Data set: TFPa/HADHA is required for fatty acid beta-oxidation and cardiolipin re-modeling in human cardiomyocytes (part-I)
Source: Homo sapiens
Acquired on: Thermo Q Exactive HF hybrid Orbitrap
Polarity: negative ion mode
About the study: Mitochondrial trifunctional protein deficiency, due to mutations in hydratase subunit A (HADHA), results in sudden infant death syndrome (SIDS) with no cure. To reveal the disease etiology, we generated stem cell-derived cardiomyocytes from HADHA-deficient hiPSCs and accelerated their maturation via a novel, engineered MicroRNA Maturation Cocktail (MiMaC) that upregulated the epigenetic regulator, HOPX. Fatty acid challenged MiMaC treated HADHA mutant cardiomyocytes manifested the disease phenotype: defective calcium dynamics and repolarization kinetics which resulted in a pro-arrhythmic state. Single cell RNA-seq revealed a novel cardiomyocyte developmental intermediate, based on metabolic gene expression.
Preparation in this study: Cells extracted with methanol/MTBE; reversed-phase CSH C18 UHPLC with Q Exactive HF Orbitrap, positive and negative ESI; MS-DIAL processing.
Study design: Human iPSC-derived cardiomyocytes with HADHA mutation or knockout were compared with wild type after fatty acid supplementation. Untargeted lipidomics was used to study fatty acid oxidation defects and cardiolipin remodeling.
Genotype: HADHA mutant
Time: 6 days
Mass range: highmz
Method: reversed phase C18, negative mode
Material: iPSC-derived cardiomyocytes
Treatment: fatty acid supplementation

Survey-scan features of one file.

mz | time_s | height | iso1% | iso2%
1585.219 | 316 | 6.9e4 | - | -
1472.268 | 316 | 6.4e4 | - | -
1247.850 | 316 | 6.1e4 | 89 | -
1556.110 | 316 | 2.7e4 | 87 | -
1239.810 | 316 | 2.4e4 | - | -
1968.403 | 316 | 2.2e4 | - | -
1496.145 | 316 | 2.0e4 | - | -
1638.184 | 316 | 7.0e4 | - | -
1640.186 | 316 | 3.3e4 | - | -
1486.060 | 316 | 3.0e4 | - | -
1634.167 | 316 | 2.7e4 | - | -
1318.064 | 316 | 2.5e4 | 95 | -
1480.349 | 317 | 2.4e4 | - | -
1652.181 | 317 | 1.2e5 | 82 | 38
1395.065 | 317 | 1.2e5 | 97 | -
1497.142 | 317 | 9.4e4 | - | -
1527.086 | 317 | 8.9e4 | - | -
1614.099 | 317 | 7.8e4 | 61 | -
1639.189 | 317 | 7.2e4 | - | -
1650.166 | 317 | 6.4e4 | 90 | -
1569.139 | 317 | 5.3e4 | - | -
1273.045 | 317 | 5.1e4 | - | -
1523.079 | 317 | 4.0e4 | - | -
1273.871 | 317 | 3.8e4 | - | -
1583.115 | 317 | 3.7e4 | - | -
1683.166 | 317 | 3.2e4 | - | -
1319.885 | 317 | 3.1e4 | - | -
1209.739 | 317 | 3.0e4 | 62 | -
1471.031 | 317 | 1.8e4 | - | -
1429.113 | 317 | 1.7e4 | - | -
1596.022 | 317 | 1.7e4 | - | -
1493.118 | 317 | 1.1e5 | - | -
1498.289 | 317 | 8.0e4 | 89 | -
1497.838 | 317 | 7.7e4 | - | -
1505.146 | 317 | 6.9e4 | - | -
1362.935 | 317 | 5.7e4 | - | -
1612.086 | 317 | 3.1e4 | 81 | -
1398.080 | 317 | 1.7e4 | - | -
1498.352 | 318 | 2.7e4 | - | -
1322.064 | 318 | 1.8e4 | - | -
1682.155 | 318 | 1.7e4 | - | -
1616.123 | 318 | 5.7e4 | 76 | 40
1511.168 | 318 | 6.2e4 | - | -
1550.110 | 318 | 5.7e4 | 102 | 91
1397.077 | 318 | 5.4e4 | - | -
1506.162 | 318 | 3.6e4 | - | -
1249.849 | 318 | 3.0e4 | - | -
1320.885 | 318 | 2.5e4 | 62 | -
1363.932 | 318 | 3.4e4 | - | -
1641.116 | 318 | 1.9e4 | - | -
1361.928 | 319 | 6.0e4 | - | -
1580.161 | 319 | 3.1e4 | - | -
1482.873 | 319 | 2.7e4 | - | -
1288.833 | 319 | 2.2e4 | - | -
1279.998 | 319 | 2.0e4 | - | -
1545.092 | 319 | 4.3e4 | 95 | 54
1537.164 | 319 | 4.3e4 | - | -
1272.871 | 319 | 3.6e4 | - | -
1482.313 | 319 | 3.4e4 | 111 | 45
1374.092 | 319 | 2.6e4 | 78 | -
1407.054 | 319 | 2.2e4 | - | -
1640.083 | 319 | 1.8e4 | - | -
1274.869 | 319 | 1.8e4 | - | -
1483.269 | 319 | 2.6e4 | - | -
1300.059 | 319 | 1.8e4 | 75 | -
1886.909 | 320 | 2.2e4 | 211 | -
1326.427 | 320 | 1.7e4 | - | -
1608.140 | 320 | 1.1e5 | 90 | 64
1584.135 | 320 | 1.0e5 | 100 | -
1594.121 | 320 | 7.8e4 | 90 | 68
1573.133 | 320 | 2.4e4 | - | -
1527.371 | 320 | 1.7e4 | - | -
1522.110 | 321 | 1.4e5 | - | -
1523.094 | 321 | 9.9e4 | - | -
1504.083 | 321 | 5.0e4 | - | -
1899.918 | 321 | 2.6e4 | - | -
1505.111 | 321 | 2.6e4 | - | -
1678.203 | 321 | 2.4e4 | 118 | 55
1670.149 | 321 | 2.0e4 | 72 | -
1874.902 | 321 | 1.7e4 | - | -
1549.195 | 321 | 3.1e4 | 86 | -
1398.026 | 321 | 3.0e4 | 85 | 39
1466.057 | 321 | 2.8e4 | - | -
1209.736 | 321 | 2.6e4 | 60 | -
1684.156 | 321 | 2.6e4 | 72 | -
1408.054 | 321 | 2.3e4 | - | -
1299.063 | 321 | 2.3e4 | - | -
1874.399 | 321 | 1.7e4 | 54 | -
1634.154 | 322 | 1.1e5 | 90 | 51
1620.138 | 322 | 6.1e4 | 97 | 78
1900.416 | 322 | 4.0e4 | 124 | -
1614.171 | 322 | 1.1e5 | 98 | 51
1654.198 | 322 | 6.4e4 | 113 | 62
1587.172 | 322 | 6.2e4 | - | -
1297.058 | 322 | 4.3e4 | 115 | -
1925.926 | 322 | 3.9e4 | 139 | -
1211.751 | 322 | 3.5e4 | 88 | 56
1238.770 | 322 | 2.6e4 | 89 | 36
1572.129 | 322 | 2.6e4 | - | -
1640.190 | 322 | 1.7e4 | 117 | 62
